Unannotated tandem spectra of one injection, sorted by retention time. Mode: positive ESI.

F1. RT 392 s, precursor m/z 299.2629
strong (>50%): 69.0709 / 97.1026 / 83.0867 / 55.0553 / 81.0710
medium (15-50%): 95.0869 / 263.2402 / 67.0552 / 109.1027 / 245.2292 / 111.1184 / 57.0709 / 93.0712 / 133.1031 / 179.0363 / 119.0871 / 107.0871 / 147.1187
weak (<15%): 121.1026 / 91.0555 / 161.1347 / 105.0715 / 71.0865 / 123.1183 / 125.1343 / 179.1454 / 149.1346 / 135.1187 / 175.1507 / 79.0552 / 165.1295 / 281.2702 / 193.1617 / 97.0662 / 137.1344 / 189.1667

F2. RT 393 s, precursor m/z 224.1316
strong (>50%): 224.1312 / 93.0712
medium (15-50%): 165.0570 / 79.0554 / 121.0666 / 91.0556 / 113.9654
weak (<15%): 58.0662 / 119.0512 / 159.9714 / 141.9609 / 60.0818 / 95.0505 / 97.9701 / 200.9750 / 56.9431 / 103.0554 / 155.9771 / 131.9760 / 177.9591 / 156.9850 / 53.0395 / 105.0463 / 72.9383 / 102.9496 / 73.0657 / 150.9156 / 114.9496 / 141.9708

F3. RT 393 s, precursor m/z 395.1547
strong (>50%): 107.0506
medium (15-50%): 301.1110 / 195.0679 / 177.0570 / 289.1108 / 153.0568
weak (<15%): 183.0678 / 149.0617 / 207.0681 / 147.0461 / 141.0569 / 283.0999 / 247.1000 / 377.2660 / 165.0573 / 179.0359 / 79.0553 / 91.0555 / 119.0507 / 121.0663 / 95.0503 / 180.0403 / 288.0992

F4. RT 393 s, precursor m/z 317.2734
strong (>50%): 69.0709 / 83.0867 / 97.1026 / 55.0553 / 81.0710 / 263.2405 / 95.0869
medium (15-50%): 245.2297 / 111.1185 / 67.0552 / 109.1028 / 57.0709 / 93.0713 / 119.0872 / 133.1032 / 107.0871 / 147.1189 / 121.1028 / 91.0555
weak (<15%): 123.1186 / 125.1342 / 105.0714 / 175.1508 / 179.1455 / 149.1348 / 161.1347 / 71.0866 / 97.0660 / 193.1622 / 165.1293 / 135.1188 / 163.1510 / 79.0553 / 151.1141 / 137.0980 / 189.1662

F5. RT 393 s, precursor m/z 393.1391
strong (>50%): 179.0364 / 299.0955
medium (15-50%): 376.2642 / 287.0952 / 197.0472 / 107.0507 / 167.0363
weak (<15%): 149.0255 / 147.0461 / 57.0709 / 121.0301 / 310.2654 / 356.2687 / 302.1894 / 95.0505 / 209.1315 / 205.0526 / 145.1032 / 79.0554 / 146.1070 / 119.0508 / 374.2825 / 393.1374 / 293.1898 / 65.0396 / 275.1792 / 151.0413 / 91.0555 / 68.9982 / 123.0456 / 69.0346 / 311.2677 / 81.0710 / 105.0713 / 93.0347 / 218.1311

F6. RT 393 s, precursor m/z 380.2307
strong (>50%): 151.0775 / 75.0274
medium (15-50%): 230.1604 / 191.1094 / 380.2321 / 69.0710 / 92.0542
weak (<15%): 271.1730 / 111.1183 / 123.0823 / 81.0711 / 95.0869 / 177.0932 / 139.1138 / 242.1600 / 93.0712 / 203.1093 / 123.1188 / 135.0824 / 67.0553 / 105.0710 / 289.1840 / 107.0870 / 182.1575 / 205.1247 / 362.2202 / 194.1561 / 131.0876 / 55.0552 / 109.1030 / 314.2165 / 173.0979 / 151.1126 / 67.8954 / 163.0777 / 69.0345

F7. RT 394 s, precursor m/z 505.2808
strong (>50%): 76.0227 / 162.0243 / 179.0511 / 91.0555
medium (15-50%): 487.3486 / 116.0180 / 79.0554 / 105.0715 / 81.0710 / 93.0712 / 67.0553 / 131.0874 / 119.0875 / 117.0718 / 95.0869 / 133.1028 / 144.0134 / 143.0876 / 129.0717 / 107.0870 / 157.1032 / 58.9960 / 145.1030 / 55.0553 / 109.1025 / 121.1027
weak (<15%): 159.1189 / 169.1035 / 173.1352 / 197.1349 / 86.9910 / 69.0709 / 201.1299 / 171.1194 / 149.0983 / 147.1185

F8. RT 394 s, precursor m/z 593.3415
strong (>50%): 344.1772 / 593.3417
medium (15-50%): 343.1697 / 285.1629
weak (<15%): 211.1261 / 136.0777 / 164.0727 / 468.2530 / 225.1414 / 271.1486 / 469.2613 / 270.1400 / 283.1482 / 269.1337 / 55.0553 / 212.1338 / 180.1041 / 345.1776 / 83.0866 / 528.4570 / 317.0554 / 423.4796 / 279.1534 / 81.0812 / 106.0648

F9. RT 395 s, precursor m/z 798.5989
strong (>50%): 391.2892
medium (15-50%): 309.2618 / 373.2783 / 355.2677 / 145.1032
weak (<15%): 149.1346 / 337.2566 / 199.1507 / 107.0871 / 147.1189 / 215.1827 / 81.0710 / 213.1667 / 201.1666 / 159.1191 / 119.0873 / 95.0869 / 109.1027 / 133.1032 / 93.0712 / 161.1347 / 121.1029 / 105.0713 / 227.1823 / 319.2465 / 135.1187 / 131.0875 / 185.1352 / 245.1568 / 157.1033 / 67.0551 / 227.1466 / 173.1349 / 187.1506 / 209.1358 / 408.3145

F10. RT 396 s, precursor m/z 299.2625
strong (>50%): 69.0709 / 83.0866 / 97.1025 / 55.0552 / 81.0710
medium (15-50%): 95.0868 / 263.2402 / 245.2292 / 111.1184 / 67.0552 / 109.1027 / 57.0709 / 121.1030 / 133.1030 / 93.0712 / 147.1188 / 107.0871
weak (<15%): 123.1184 / 161.1346 / 119.0874 / 105.0715 / 91.0555 / 175.1510 / 79.0553 / 125.1343 / 149.1342 / 135.1187 / 179.1458 / 193.1607 / 163.1504 / 71.0865 / 189.1665 / 165.1296 / 97.0661 / 151.1142 / 179.0363

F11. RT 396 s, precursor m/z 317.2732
strong (>50%): 69.0709 / 83.0866 / 97.1026 / 55.0552 / 81.0710
medium (15-50%): 263.2407 / 95.0868 / 245.2296 / 111.1184 / 67.0553 / 57.0709 / 109.1027 / 133.1032 / 147.1189 / 107.0873 / 93.0712 / 119.0871 / 105.0714 / 121.1028
weak (<15%): 125.1342 / 135.1185 / 123.1186 / 161.1348 / 175.1507 / 91.0556 / 165.1294 / 179.1465 / 71.0865 / 163.1501 / 97.0662 / 189.1664 / 149.1345 / 193.1615 / 79.0553 / 207.1768 / 137.0980

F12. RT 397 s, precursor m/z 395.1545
strong (>50%): 107.0506
medium (15-50%): 301.1110 / 195.0679 / 177.0571 / 289.1109 / 153.0568
weak (<15%): 183.0678 / 149.0618 / 207.0682 / 377.2676 / 147.0462 / 179.0365 / 141.0569 / 247.1004 / 165.0573 / 91.0554 / 283.1003 / 378.2697 / 79.0553 / 180.0393 / 121.0665 / 95.0506 / 57.0709 / 288.0988 / 167.0364 / 300.0988 / 119.0508

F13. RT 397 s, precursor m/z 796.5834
strong (>50%): 389.2736 / 371.2628 / 391.2893 / 325.2571
medium (15-50%): 147.1189 / 145.1032 / 406.3006 / 309.2617 / 373.2785 / 355.2679
weak (<15%): 353.2526 / 199.1509 / 119.0873 / 213.1669 / 105.0714 / 159.1192 / 161.1346 / 307.2459 / 107.0869 / 133.1033 / 109.1029 / 335.2418 / 149.1346 / 95.0869 / 121.1029 / 81.0711 / 211.1510 / 337.2568 / 93.0711 / 197.1362 / 201.1665 / 157.1034 / 165.1295 / 390.2749 / 131.0876 / 215.1830

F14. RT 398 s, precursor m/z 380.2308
strong (>50%): 151.0776 / 75.0274 / 230.1607
medium (15-50%): 191.1092 / 380.2303 / 69.0709 / 92.0543
weak (<15%): 95.0869 / 123.0824 / 271.1726 / 289.1847 / 242.1608 / 111.1183 / 139.1136 / 177.0934 / 109.1029 / 182.1562 / 67.0552 / 212.2577 / 97.0660 / 317.8716 / 81.0711 / 93.0713 / 55.0688 / 78.0272 / 79.0557 / 62.9116

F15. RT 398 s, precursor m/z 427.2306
strong (>50%): 427.2301
medium (15-50%): 149.0982
weak (<15%): 189.1304 / 81.0710 / 69.0707 / 67.0552 / 409.3552 / 95.0867 / 109.1027 / 175.1147 / 121.1031 / 93.0712 / 215.1429 / 119.0871 / 53.0188 / 110.9583 / 53.9825

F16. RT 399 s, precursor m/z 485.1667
strong (>50%): 177.0207 / 391.1224 / 195.0315 / 165.0205 / 107.0506 / 379.1223
medium (15-50%): 297.0799 / 109.0299 / 285.0797 / 271.0637 / 121.0665 / 183.0315 / 273.0796
weak (<15%): 253.0525 / 81.0346 / 95.0504 / 153.0203 / 147.0461 / 79.0553 / 191.0361 / 485.1637 / 149.0255 / 313.2779 / 289.0733 / 203.0359 / 373.1117 / 53.0396 / 119.0512 / 251.0381 / 379.0735 / 93.0711 / 259.0647 / 55.0188 / 141.0197 / 95.0868 / 91.0555

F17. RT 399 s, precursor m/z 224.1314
strong (>50%): 224.1311 / 93.0712
medium (15-50%): 165.0569 / 121.0664 / 79.0553 / 91.0554
weak (<15%): 58.0662 / 113.9653 / 119.0507 / 60.0818 / 141.9604 / 159.9714 / 200.9750 / 95.0504 / 155.9765 / 131.9761 / 105.0461 / 97.9704 / 177.9594 / 56.9432 / 103.0556 / 119.0432 / 77.0394 / 156.9851 / 53.0395 / 114.9501 / 166.9791 / 57.9176 / 74.9743

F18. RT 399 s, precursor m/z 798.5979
strong (>50%): 391.2893
medium (15-50%): 309.2617 / 373.2785 / 355.2679 / 145.1033
weak (<15%): 337.2571 / 149.1348 / 199.1507 / 147.1189 / 95.0868 / 107.0867 / 201.1674 / 133.1027 / 81.0709 / 213.1665 / 390.2759 / 109.1024 / 215.1831 / 389.2755 / 159.1192 / 319.2435 / 119.0872 / 105.0715 / 227.1823 / 161.1345 / 372.2667 / 121.1028 / 93.0712 / 173.1347 / 392.2935 / 187.1508 / 245.1566 / 79.0554 / 185.1354 / 408.3144 / 67.0553

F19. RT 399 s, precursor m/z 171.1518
strong (>50%): 171.1515 / 89.0722 / 72.0454
medium (15-50%): 83.0867 / 55.0553
weak (<15%): 100.1137 / 111.0823 / 78.0977 / 81.0952

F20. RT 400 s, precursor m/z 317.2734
strong (>50%): 69.0709 / 83.0867 / 97.1026 / 55.0553 / 263.2403 / 95.0868
medium (15-50%): 81.0709 / 245.2301 / 111.1185 / 57.0709 / 109.1027 / 67.0552 / 133.1031 / 119.0871 / 105.0713 / 107.0871
weak (<15%): 97.0662 / 93.0713 / 91.0554 / 121.1029 / 125.1343 / 149.1348 / 147.1192 / 161.1351 / 151.1138 / 135.1184 / 175.1503 / 193.1614 / 123.1185 / 71.0865 / 179.1454 / 163.1505 / 79.0554 / 165.1293 / 125.0979 / 137.0979

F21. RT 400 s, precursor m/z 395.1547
strong (>50%): 107.0507
medium (15-50%): 301.1110 / 195.0680 / 153.0565 / 289.1113 / 177.0571
weak (<15%): 183.0679 / 271.1241 / 272.1315 / 207.0679 / 226.1252 / 179.0356 / 81.0711 / 109.1022 / 96.0460 / 95.0868 / 69.0712 / 165.0564 / 247.0990 / 259.3178 / 147.0464 / 311.3772 / 124.0769 / 140.0728 / 67.0551 / 143.9803 / 340.3763 / 175.1517 / 88.1044

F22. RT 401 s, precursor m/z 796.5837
strong (>50%): 389.2740 / 391.2888 / 371.2624
medium (15-50%): 325.2572 / 147.1188 / 406.3014 / 145.1032 / 309.2612 / 373.2784
weak (<15%): 199.1512 / 353.2509 / 159.1196 / 107.0868 / 355.2672 / 119.0869 / 161.1340 / 213.1665 / 307.2459 / 105.0713 / 81.0711 / 149.1352 / 131.0878 / 133.1033 / 67.0553 / 121.1029 / 165.1300 / 335.2420 / 197.1355 / 109.1029 / 215.1829 / 91.0554 / 95.0867 / 185.1345 / 206.1413 / 93.0705 / 463.5479

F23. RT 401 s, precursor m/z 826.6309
strong (>50%): 436.3477
weak (<15%): 391.2926 / 373.2762 / 546.9506 / 554.5476 / 409.1164 / 68.9847 / 56.0639

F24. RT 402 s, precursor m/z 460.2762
strong (>50%): 119.0873
medium (15-50%): 135.0824
weak (<15%): 107.0871 / 415.2168 / 69.0345 / 281.1422 / 91.0555 / 85.0296 / 129.0565 / 133.0667 / 83.0503 / 111.0457 / 147.0672 / 57.0345 / 81.0346

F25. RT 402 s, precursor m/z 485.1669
strong (>50%): 391.1225 / 177.0208 / 195.0316 / 165.0206 / 107.0507 / 379.1227
medium (15-50%): 297.0800 / 109.0300 / 285.0796 / 271.0638 / 121.0665 / 253.0529
weak (<15%): 183.0316 / 273.0799 / 313.2776 / 81.0346 / 95.0504 / 147.0461 / 153.0207 / 79.0552 / 191.0372 / 485.1652 / 95.0867 / 373.1119 / 57.0709 / 467.3219 / 289.0747 / 141.0206 / 203.0375 / 81.0711 / 365.1076 / 109.1031 / 379.0732 / 91.0552 / 55.0189 / 149.0250

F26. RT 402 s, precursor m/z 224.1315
strong (>50%): 224.1313 / 93.0712
medium (15-50%): 165.0570 / 79.0554 / 121.0666 / 91.0555
weak (<15%): 58.0662 / 113.9654 / 60.0818 / 141.9604 / 159.9714 / 119.0507 / 95.0504 / 200.9756 / 155.9772 / 77.0396 / 105.0461 / 72.9382 / 177.9590 / 103.0557 / 56.9432 / 53.0396 / 114.9494 / 173.2230 / 73.0659 / 97.9701 / 178.1328 / 85.0358

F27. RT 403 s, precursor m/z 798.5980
strong (>50%): 391.2891
medium (15-50%): 309.2630 / 373.2778 / 145.1035 / 355.2666 / 390.2775
weak (<15%): 149.1346 / 337.2562 / 411.2565 / 109.1026 / 325.2570 / 389.2715 / 326.2623 / 107.0869 / 372.2670 / 147.1188 / 199.1518 / 159.1192 / 93.0713 / 213.1682 / 105.0716 / 133.1032 / 95.0866 / 241.3010 / 227.1814 / 81.0709 / 77.9281

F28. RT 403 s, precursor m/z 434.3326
strong (>50%): 119.0873 / 120.0907
medium (15-50%): 135.0825 / 107.0872 / 136.0859 / 108.0905
weak (<15%): 121.0941 / 69.0346 / 91.0554 / 137.0887 / 417.2237 / 85.0294 / 434.3311 / 83.0501 / 129.0569 / 95.0869 / 71.0866 / 57.0709 / 109.0942 / 283.1465 / 57.0346 / 105.0716 / 70.0379 / 282.1444 / 79.0554 / 85.1024 / 81.0348 / 133.0667 / 92.0585 / 71.0503 / 106.8516 / 118.0746 / 61.0295 / 83.0869

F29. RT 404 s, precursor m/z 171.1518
strong (>50%): 171.1517 / 89.0722 / 72.0455
medium (15-50%): 83.0867 / 55.0553
weak (<15%): 100.1136 / 60.0858

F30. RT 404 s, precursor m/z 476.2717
strong (>50%): 133.0668 / 119.0873
medium (15-50%): 297.1388 / 107.0870 / 135.0822 / 69.0345
weak (<15%): 81.0710 / 415.2194 / 279.1255 / 95.0869 / 105.0714 / 55.0552 / 343.2697 / 129.0561 / 333.2086 / 83.0506 / 88.0764 / 67.0553 / 149.0985 / 79.0553 / 93.0710 / 444.0495 / 91.0557 / 322.3250 / 81.0350 / 147.0671 / 57.0710

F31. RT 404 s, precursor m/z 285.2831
strong (>50%): 95.0869 / 81.0710 / 69.0709 / 97.1026 / 83.0867 / 67.0553 / 109.1028
medium (15-50%): 55.0553 / 123.1186 / 111.1185 / 57.0709 / 137.1345
weak (<15%): 71.0866 / 71.0503 / 267.2721 / 151.1505 / 249.2610 / 125.1343 / 85.0661 / 85.1024 / 165.1664 / 179.1816 / 79.0554 / 193.1983 / 139.1503 / 93.0712 / 99.0818 / 53.0394 / 153.1656 / 85.0704

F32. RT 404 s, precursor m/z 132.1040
strong (>50%): 86.0976
medium (15-50%): 88.0055 / 89.0032
weak (<15%): 97.0110 / 98.0087 / 69.0710 / 115.9657 / 117.9612 / 132.1036 / 116.9736 / 100.0145

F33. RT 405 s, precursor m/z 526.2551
strong (>50%): 197.0838
weak (<15%): 81.0711 / 154.0647 / 151.0776 / 126.0238 / 95.0870 / 107.0871 / 93.0712 / 182.0601 / 123.1185 / 169.0885 / 237.1152 / 149.0982 / 119.0874 / 109.1030 / 121.1028 / 67.0553 / 105.0714 / 142.0290 / 55.0553 / 235.0996 / 123.0821 / 91.0556 / 136.0540 / 231.1056 / 263.1321 / 69.0710 / 181.0885 / 189.1305 / 401.2358 / 79.0554 / 145.1031 / 137.0620 / 276.1321 / 133.1030 / 161.1349

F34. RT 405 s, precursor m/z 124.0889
strong (>50%): 124.0888
medium (15-50%): 83.0615
weak (<15%): 96.0456 / 112.0408 / 107.0615 / 89.9116

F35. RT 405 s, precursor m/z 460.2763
strong (>50%): 119.0873
medium (15-50%): 135.0824
weak (<15%): 107.0871 / 415.2170 / 69.0346 / 281.1429 / 91.0555 / 83.0502 / 129.0561 / 105.0713 / 133.0668 / 111.0459 / 57.0345 / 85.0296 / 147.0671 / 81.0347

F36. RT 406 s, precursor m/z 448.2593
strong (>50%): 122.0288 / 91.0555 / 67.0553 / 79.0554 / 117.0716 / 105.0714 / 133.0669 / 131.0874 / 93.0712
medium (15-50%): 81.0711 / 129.0718 / 119.0874 / 95.0869 / 143.0876 / 107.0871 / 76.0226 / 145.1033 / 133.1033 / 157.1037 / 159.1193 / 121.1031 / 155.0876
weak (<15%): 109.1027 / 141.0717 / 69.0709 / 55.0553 / 105.0022 / 171.1198 / 128.0638 / 169.1035 / 183.1208 / 115.0556 / 185.1356 / 83.0504 / 147.1188 / 86.9911

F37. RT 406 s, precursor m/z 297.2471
strong (>50%): 279.2358 / 71.0866 / 99.0819 / 81.0711
medium (15-50%): 67.0554 / 95.0870 / 69.0709 / 147.1187 / 261.2242 / 93.0714 / 55.0554 / 79.0554 / 121.1026 / 133.0667 / 109.1030 / 297.2495 / 83.0867
weak (<15%): 91.0555 / 107.0871 / 119.0872 / 97.1026 / 135.1184 / 165.1299 / 123.1187 / 131.0874 / 105.0714 / 97.0663 / 57.0710 / 243.2142 / 133.1030 / 83.0504 / 173.1351 / 139.1138 / 85.0662 / 163.1506 / 117.0711

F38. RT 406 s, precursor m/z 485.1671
strong (>50%): 391.1228 / 195.0316 / 177.0207 / 107.0507 / 165.0206 / 379.1225
medium (15-50%): 313.2778 / 297.0799 / 109.0300 / 285.0797 / 271.0640 / 253.0540
weak (<15%): 121.0668 / 183.0316 / 57.0709 / 273.0792 / 71.0867 / 81.0346 / 98.9857 / 347.1316 / 227.0729 / 95.0506 / 95.0868 / 81.0710 / 153.0200 / 109.1028 / 155.0125 / 449.2720 / 85.1023 / 147.0462 / 119.0508 / 79.0551 / 191.0368 / 213.0943 / 55.0553 / 289.0753

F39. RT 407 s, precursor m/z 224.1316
strong (>50%): 224.1313 / 93.0712
medium (15-50%): 165.0570 / 79.0553 / 121.0665 / 91.0555 / 113.9655 / 58.0662
weak (<15%): 159.9711 / 119.0511 / 141.9605 / 60.0818 / 200.9757 / 155.9771 / 56.9432 / 131.9763 / 177.9591 / 95.0505 / 97.9703 / 53.0396 / 105.0458 / 72.9381 / 77.0398 / 103.0558 / 114.9501 / 201.0370 / 124.9367

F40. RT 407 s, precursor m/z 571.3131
strong (>50%): 197.0838
weak (<15%): 126.0239 / 151.0779 / 237.1155 / 81.0710 / 107.0871 / 93.0714 / 95.0871 / 154.0657 / 133.1032 / 263.1316 / 123.0820 / 121.1032 / 123.1187 / 563.1347 / 169.0882 / 364.3582 / 182.0601 / 69.0713 / 53.0257 / 62.9007

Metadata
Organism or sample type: Mus musculus
Mass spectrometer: Q Exactive
Data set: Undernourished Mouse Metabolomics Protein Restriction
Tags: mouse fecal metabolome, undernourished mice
